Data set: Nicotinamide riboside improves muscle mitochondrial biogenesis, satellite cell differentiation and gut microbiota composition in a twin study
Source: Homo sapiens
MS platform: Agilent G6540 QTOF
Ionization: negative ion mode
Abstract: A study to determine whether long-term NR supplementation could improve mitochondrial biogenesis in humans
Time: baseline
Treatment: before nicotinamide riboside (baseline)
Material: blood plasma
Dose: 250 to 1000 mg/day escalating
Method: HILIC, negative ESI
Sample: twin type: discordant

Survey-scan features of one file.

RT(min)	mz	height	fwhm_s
5.79	386.995	1.8e3	7
5.79	568.994	1.7e3	24
5.79	454.994	1.6e3	26
5.79	654.997	1.6e3	23
5.79	546.997	1.6e3	39
5.79	312.992	1.5e3	37
5.79	494.992	1.5e3	38
5.79	722.995	1.5e3	31
5.79	538.996	1.5e3	19
5.79	342.991	1.4e3	4
5.79	596.998	1.4e3	102
5.79	352.994	1.4e3	21
5.79	731.001	1.4e3	21
5.79	542.999	1.4e3	7
5.79	660.998	1.4e3	64
5.79	135.030	1.4e3	6
5.79	676.997	1.3e3	42
5.79	620.994	1.3e3	41
5.79	602.990	1.3e3	6
5.79	280.986	1.3e3	10
5.79	732.999	1.3e3	58
5.79	883.005	1.3e3	16
5.79	478.993	1.3e3	5
5.79	168.991	1.3e3	7
5.79	721.000	1.3e3	75
5.79	877.001	1.3e3	75
5.79	745.005	1.2e3	6
5.80	390.997	2.1e3	13
5.80	384.994	2.0e3	15
5.80	598.997	1.7e3	103
5.80	372.994	1.7e3	20
5.80	486.997	1.7e3	24
5.80	398.995	1.6e3	38
5.80	476.994	1.6e3	4
5.80	322.994	1.6e3	23
5.80	258.996	1.6e3	10
5.80	462.995	1.5e3	9
5.80	534.991	1.5e3	9
5.80	610.993	1.4e3	23
5.80	698.998	1.4e3	17
5.80	444.991	1.4e3	18
5.80	402.994	1.3e3	10
5.80	628.997	1.3e3	108
5.80	734.998	1.3e3	18
5.80	496.996	1.3e3	26
5.80	867.002	1.3e3	17
5.80	672.999	1.2e3	4
5.82	340.995	1.8e3	31
5.82	666.994	1.6e3	62
5.82	290.991	1.5e3	12
5.82	664.999	1.5e3	95
5.82	304.992	1.4e3	11
5.82	777.001	1.3e3	42
5.82	793.004	1.2e3	13
5.82	320.992	1.2e3	17
5.83	592.997	1.2e3	12
5.83	542.992	1.2e3	15
5.84	584.995	1.7e3	75
5.84	342.987	1.7e3	4
5.84	536.996	1.5e3	20
5.85	348.993	1.6e3	33
5.85	723.002	1.4e3	13
5.85	650.998	1.3e3	20
5.85	466.990	1.3e3	10
5.86	488.989	1.4e3	9
5.86	332.994	1.2e3	24
5.87	340.990	1.5e3	4
5.87	576.996	1.4e3	12
5.87	720.995	1.2e3	9
5.88	400.993	1.7e3	27
5.88	448.995	1.6e3	85
5.89	396.992	1.7e3	17
5.89	648.997	1.7e3	75
5.89	292.988	1.5e3	15
5.89	496.989	1.5e3	5
5.89	819.002	1.4e3	30
5.90	240.992	1.5e3	9
5.90	592.993	1.5e3	6
5.90	538.987	1.2e3	4
5.91	376.992	1.5e3	4
5.91	590.994	1.2e3	18
5.92	636.996	1.6e3	20
5.92	404.996	1.5e3	26
5.92	646.997	1.5e3	86
5.92	560.996	1.3e3	20
5.93	336.990	1.7e3	24
5.93	372.993	1.6e3	9
5.93	600.994	1.4e3	7
5.93	274.994	1.3e3	4
5.93	572.990	1.3e3	7
5.93	897.007	1.2e3	10
5.94	528.994	1.5e3	37
5.94	558.994	1.5e3	20
5.94	668.994	1.4e3	7
5.94	626.997	1.3e3	8
5.94	606.995	1.3e3	14
5.94	764.999	1.2e3	25
5.95	522.995	1.7e3	93
5.95	574.995	1.5e3	77
5.95	180.989	1.4e3	15
5.95	316.993	1.4e3	15
5.95	444.986	1.3e3	9
5.95	809.002	1.2e3	21
5.95	737.000	1.2e3	27
5.95	380.989	1.2e3	5
5.96	412.991	1.7e3	25
5.96	751.000	1.4e3	96
5.96	304.993	1.3e3	12
5.96	670.998	1.3e3	55
5.96	630.991	1.3e3	6
5.96	488.993	1.3e3	7
5.96	284.999	1.2e3	9
5.96	744.992	1.2e3	9
5.97	512.996	1.6e3	55
5.97	587.001	1.3e3	10
5.97	702.997	1.3e3	58
5.99	392.988	1.5e3	9
5.99	446.992	1.4e3	10
5.99	352.988	1.3e3	11
5.99	684.991	1.2e3	12
5.99	292.990	1.2e3	13
6.00	414.995	1.4e3	43
6.01	472.994	1.7e3	61
6.01	400.995	1.6e3	6
6.01	388.995	1.5e3	16
6.01	256.986	1.4e3	20
6.01	476.991	1.4e3	17
6.01	594.989	1.3e3	5
6.01	658.998	1.2e3	39
6.02	526.995	1.6e3	20
6.02	502.994	1.5e3	48
6.03	390.994	1.9e3	40
6.03	398.995	1.3e3	21
6.04	504.995	1.8e3	9
6.04	596.993	1.3e3	6
6.04	280.984	1.2e3	5
6.04	380.996	1.2e3	4
6.05	432.995	1.9e3	113
6.05	498.996	1.6e3	60
6.05	480.995	1.6e3	43
6.05	474.993	1.6e3	30
6.05	378.994	1.5e3	34
6.05	362.989	1.4e3	11
6.05	644.992	1.3e3	19
6.05	882.994	1.3e3	12
6.05	562.995	1.3e3	23
6.05	827.002	1.2e3	57
6.05	757.003	1.2e3	6
6.06	400.990	2.1e3	26
6.06	436.994	1.7e3	21
6.06	342.987	1.4e3	9
6.06	719.000	1.4e3	68
6.06	226.989	1.4e3	7
6.06	753.005	1.4e3	9
6.06	322.992	1.3e3	13
6.06	262.990	1.3e3	10
6.06	424.993	1.2e3	6
6.06	330.999	1.2e3	3
6.06	286.995	1.2e3	7
6.06	857.003	1.2e3	61
6.07	376.989	1.8e3	103
6.07	438.993	1.8e3	15
6.07	478.994	1.6e3	29
6.07	825.001	1.4e3	45
6.07	470.999	1.3e3	9
6.07	576.997	1.2e3	19
6.07	546.990	1.2e3	9
6.08	382.995	1.7e3	51
6.08	388.990	1.4e3	15
6.08	380.988	1.3e3	11
6.08	360.991	1.3e3	3
6.08	708.998	1.3e3	43
6.09	259.000	1.7e3	11
6.09	272.995	1.2e3	18
6.10	454.994	1.9e3	26
6.10	426.989	1.6e3	33
6.10	336.987	1.4e3	5
6.10	366.994	1.3e3	20
6.11	612.997	1.7e3	82
6.11	420.992	1.7e3	16
6.11	486.992	1.5e3	7
6.11	669.001	1.4e3	48
6.11	266.990	1.3e3	9
6.11	807.000	1.2e3	36
6.11	702.992	1.2e3	6
6.11	846.998	1.2e3	34
6.12	768.998	1.4e3	53
6.12	775.000	1.3e3	34
6.12	212.981	1.2e3	3
6.13	594.995	1.5e3	42
6.13	248.961	1.5e3	18
6.13	424.988	1.3e3	7
6.13	544.987	1.2e3	4
6.13	360.998	1.2e3	6
6.14	418.993	1.7e3	32
6.15	356.991	2.0e3	21
6.15	727.001	1.3e3	67
6.15	556.994	1.2e3	14
6.16	510.994	1.5e3	40
6.16	392.988	1.3e3	5
6.16	603.003	1.3e3	5
6.17	460.993	1.6e3	83
6.17	444.992	1.5e3	18
6.17	306.993	1.4e3	21
6.17	801.000	1.2e3	132
6.17	903.002	1.2e3	45
6.18	256.987	1.5e3	15
6.18	646.991	1.2e3	4
6.18	508.997	1.2e3	7
6.19	654.999	1.5e3	31
6.19	240.988	1.2e3	14
6.19	781.000	1.2e3	51
6.20	412.995	1.3e3	17
6.20	657.003	1.3e3	6
6.20	278.992	1.2e3	3
6.20	284.992	1.2e3	10
6.22	244.989	2.1e3	12
6.22	488.991	1.6e3	11
6.22	634.986	1.3e3	7
6.22	759.000	1.3e3	87
6.23	342.984	1.6e3	5
6.23	562.997	1.5e3	20
6.23	616.995	1.5e3	40
6.23	592.996	1.5e3	67
6.23	771.001	1.2e3	87
6.24	508.991	1.6e3	70
6.24	442.997	1.6e3	9
6.24	404.993	1.4e3	6
6.24	741.001	1.4e3	39
6.24	578.993	1.4e3	18
6.24	716.998	1.3e3	25
6.24	180.990	1.3e3	20
6.24	494.986	1.3e3	4
6.24	476.997	1.2e3	6
6.24	672.995	1.2e3	22
6.24	730.999	1.2e3	24
6.25	338.995	1.9e3	11
6.25	322.991	1.7e3	8
6.25	492.998	1.7e3	13
6.25	430.993	1.6e3	35
6.25	570.995	1.5e3	21
6.25	312.991	1.4e3	10
6.25	576.998	1.3e3	10
6.25	714.997	1.3e3	41
6.25	292.988	1.3e3	20
6.25	650.998	1.3e3	15
6.25	364.992	1.2e3	16
6.25	496.994	1.2e3	22
6.25	274.994	1.2e3	9
6.25	711.003	1.2e3	7
6.25	799.000	1.1e3	39
6.26	280.989	2.1e3	12
6.26	368.992	2.0e3	4
6.26	384.992	1.9e3	61
6.26	354.992	1.9e3	19
6.26	302.990	1.9e3	59
6.26	322.995	1.8e3	10
6.26	551.001	1.7e3	6
6.26	240.991	1.7e3	20
6.26	394.991	1.6e3	25
6.26	362.991	1.6e3	24
6.26	458.995	1.5e3	5
6.26	203.019	1.5e3	4
6.26	332.997	1.5e3	27
6.26	316.989	1.4e3	6
6.26	285.991	1.4e3	3
6.26	331.995	1.4e3	4
6.26	690.997	1.4e3	43
6.26	640.997	1.4e3	31
6.26	642.997	1.3e3	79
6.26	620.996	1.2e3	15
6.26	310.997	1.2e3	12
6.27	318.987	2.1e3	62
6.27	472.999	1.7e3	7
6.27	281.037	1.7e3	4
6.27	566.995	1.6e3	29
6.27	422.996	1.5e3	29
6.27	340.995	1.5e3	12
6.27	486.995	1.4e3	20
6.27	127.051	1.4e3	3
6.27	544.995	1.3e3	6
6.27	748.998	1.3e3	97
6.27	474.991	1.3e3	13
6.27	328.994	1.2e3	8
6.28	440.993	2.1e3	56
6.28	456.993	1.6e3	26
6.28	306.998	1.6e3	8
6.28	530.999	1.6e3	21
6.28	188.984	1.5e3	2
6.28	336.991	1.5e3	12
6.28	638.993	1.5e3	26
6.28	680.998	1.5e3	54
6.28	646.998	1.5e3	80
6.28	516.996	1.5e3	12
6.28	286.987	1.4e3	11
6.28	304.991	1.3e3	15
6.28	682.996	1.2e3	6
6.28	298.993	1.2e3	10
6.28	697.003	1.2e3	5
6.28	789.004	1.2e3	12
6.28	724.999	1.2e3	54
6.29	438.995	1.5e3	13
6.29	552.993	1.4e3	31
6.29	560.997	1.4e3	20
6.29	587.002	1.3e3	6
6.29	574.990	1.3e3	12
6.29	581.000	1.2e3	10
6.29	476.988	1.2e3	5
6.30	434.992	2.0e3	139
6.30	346.993	1.7e3	15
6.30	259.000	1.7e3	12
6.30	320.997	1.5e3	29
6.30	296.995	1.4e3	25
6.30	772.997	1.3e3	63
6.30	755.000	1.2e3	47
6.31	420.995	1.7e3	54
6.31	526.992	1.4e3	13
6.31	610.998	1.4e3	50
6.32	424.992	1.7e3	14
6.32	636.999	1.7e3	42
6.32	536.999	1.7e3	18
6.32	600.994	1.6e3	34
6.32	416.991	1.5e3	15
6.32	288.994	1.2e3	17
6.33	396.993	1.5e3	18
6.33	304.988	1.5e3	5
6.33	542.994	1.4e3	43
6.33	602.995	1.4e3	35
6.33	744.995	1.4e3	29
6.33	306.992	1.4e3	3
6.33	484.990	1.2e3	8
6.33	676.994	1.2e3	10
6.34	350.993	2.0e3	6
6.34	308.995	1.8e3	6
6.34	546.997	1.6e3	32
6.34	352.990	1.5e3	28
6.34	364.993	1.3e3	9
6.34	648.997	1.3e3	18
6.34	680.992	1.2e3	4
6.36	618.993	1.3e3	7
6.37	242.990	1.6e3	15
6.37	402.992	1.6e3	63
6.37	410.992	1.5e3	28
6.37	188.983	1.5e3	18
6.37	392.989	1.5e3	16
6.37	701.002	1.4e3	24
6.37	394.987	1.4e3	11
6.37	131.045	1.4e3	2
6.37	380.990	1.3e3	5
6.37	412.992	1.2e3	3
6.38	226.991	1.8e3	13
6.38	480.993	1.8e3	17
6.38	1080.993	1.6e3	10
6.38	256.988	1.5e3	26
6.38	474.988	1.2e3	3
6.38	476.995	1.2e3	4
6.39	713.996	1.5e3	9
6.39	688.007	1.3e3	7
6.40	1382.017	1.4e3	4
6.40	300.005	1.4e3	9
6.40	292.987	1.3e3	6
6.40	702.991	1.3e3	8
6.40	1381.015	1.2e3	5
6.40	579.000	1.2e3	6
6.41	1057.997	2.0e3	7
6.41	446.992	1.5e3	28
6.41	346.990	1.3e3	12
6.42	386.990	1.6e3	18
6.42	556.992	1.3e3	15
6.42	478.997	1.2e3	7
6.43	270.985	1.3e3	7
6.43	478.989	1.2e3	5
6.44	738.999	1.5e3	44
6.44	580.992	1.2e3	3
6.45	418.988	1.6e3	7
6.45	634.996	1.5e3	79
6.45	534.996	1.3e3	21
6.45	404.994	1.3e3	5
6.45	288.996	1.2e3	9
6.45	278.991	1.2e3	20
6.46	532.995	1.5e3	98
6.46	334.991	1.5e3	18
6.46	360.992	1.5e3	38
6.46	524.994	1.3e3	40
6.47	300.996	2.0e3	4
6.47	416.996	1.7e3	42
6.47	734.988	1.6e3	14
6.47	252.992	1.5e3	13
6.47	578.996	1.5e3	24
6.47	510.994	1.4e3	22
6.47	709.007	1.2e3	10
6.48	340.999	1.6e3	11
6.48	346.995	1.5e3	15
6.48	354.989	1.3e3	9
6.48	576.992	1.3e3	8
6.48	590.993	1.2e3	15
6.49	554.995	1.7e3	93
6.49	710.993	1.6e3	12
6.50	456.989	1.8e3	8
6.50	518.996	1.6e3	35
